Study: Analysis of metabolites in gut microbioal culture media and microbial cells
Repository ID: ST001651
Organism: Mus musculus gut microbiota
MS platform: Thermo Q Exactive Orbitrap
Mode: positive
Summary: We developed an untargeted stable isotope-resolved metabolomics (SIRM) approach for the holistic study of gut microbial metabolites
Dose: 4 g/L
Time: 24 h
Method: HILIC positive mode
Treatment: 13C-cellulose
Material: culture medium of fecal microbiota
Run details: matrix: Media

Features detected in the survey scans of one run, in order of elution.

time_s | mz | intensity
466 | 361.1384 | 1.0e6
466 | 242.1495 | 9.9e5
466 | 195.0762 | 9.6e5
466 | 253.1290 | 8.9e5
466 | 289.1388 | 8.7e5
466 | 144.1019 | 8.4e5
466 | 159.1127 | 8.1e5
466 | 209.0919 | 8.1e5
466 | 126.0663 | 7.1e5
466 | 344.1808 | 6.9e5
466 | 200.1026 | 5.9e5
466 | 171.0761 | 5.8e5
466 | 489.3020 | 5.7e5
466 | 225.0980 | 5.5e5
466 | 180.0766 | 5.3e5
466 | 227.1387 | 5.2e5
467 | 212.0664 | 2.9e6
467 | 161.0919 | 1.5e6
467 | 290.1341 | 1.4e6
467 | 134.0601 | 1.3e6
467 | 215.1022 | 1.2e6
467 | 204.0630 | 1.1e6
467 | 277.1389 | 8.5e5
467 | 165.1385 | 8.2e5
467 | 234.1081 | 7.4e5
467 | 344.1443 | 5.2e5
467 | 271.0742 | 4.7e5
467 | 242.1020 | 4.6e5
469 | 412.1164 | 2.3e6
469 | 154.0973 | 1.9e6
469 | 253.0927 | 9.0e5
469 | 136.0876 | 9.0e5
469 | 254.1017 | 7.6e5
469 | 405.1428 | 7.3e5
469 | 261.0977 | 7.2e5
469 | 85.0653 | 5.7e5
469 | 255.1336 | 4.7e5
469 | 175.0171 | 4.5e5
470 | 106.0775 | 3.6e6
470 | 353.0827 | 2.0e6
470 | 294.1176 | 1.1e6
470 | 135.0675 | 8.1e5
471 | 210.0793 | 5.1e6
471 | 245.0764 | 2.8e6
471 | 292.1022 | 1.3e6
471 | 116.1072 | 1.2e6
471 | 207.0972 | 6.3e5
471 | 307.9744 | 5.8e5
471 | 255.0430 | 5.7e5
471 | 403.1813 | 5.6e5
471 | 371.0392 | 5.3e5
471 | 170.0671 | 4.9e5
473 | 178.0167 | 4.8e6
473 | 198.0871 | 4.7e6
473 | 238.0705 | 2.4e6
473 | 374.1659 | 1.2e6
473 | 247.6574 | 1.0e6
473 | 310.1139 | 1.0e6
473 | 148.0336 | 6.5e5
473 | 232.1177 | 4.8e5
473 | 339.0670 | 4.7e5
474 | 191.1024 | 2.8e6
474 | 166.0532 | 1.8e6
474 | 301.1500 | 1.7e6
474 | 147.0763 | 1.6e6
474 | 318.1654 | 1.4e6
474 | 248.1235 | 1.3e6
474 | 168.1130 | 1.2e6
474 | 417.1765 | 8.7e5
474 | 152.0705 | 7.9e5
474 | 156.0767 | 7.0e5
474 | 360.2119 | 5.7e5
474 | 139.1229 | 5.0e5
474 | 243.1489 | 4.9e5
474 | 204.1229 | 4.8e5
474 | 212.1122 | 4.7e5
474 | 226.0707 | 4.6e5
474 | 112.0395 | 4.6e5
474 | 270.1443 | 4.4e5
476 | 158.0447 | 3.8e6
476 | 199.0712 | 1.6e6
476 | 281.9918 | 1.5e6
476 | 227.0687 | 1.4e6
476 | 486.2544 | 1.3e6
476 | 73.0404 | 1.3e6
476 | 102.0553 | 1.2e6
476 | 455.2240 | 1.0e6
476 | 305.1706 | 1.0e6
476 | 376.1634 | 9.9e5
476 | 255.1082 | 9.8e5
476 | 84.0450 | 9.7e5
476 | 331.2081 | 9.1e5
476 | 134.0578 | 8.7e5
476 | 272.1347 | 7.6e5
476 | 89.0351 | 6.8e5
476 | 393.0772 | 5.4e5
476 | 314.0177 | 5.2e5
476 | 122.0271 | 5.1e5
476 | 201.1231 | 4.8e5
476 | 211.1439 | 4.6e5
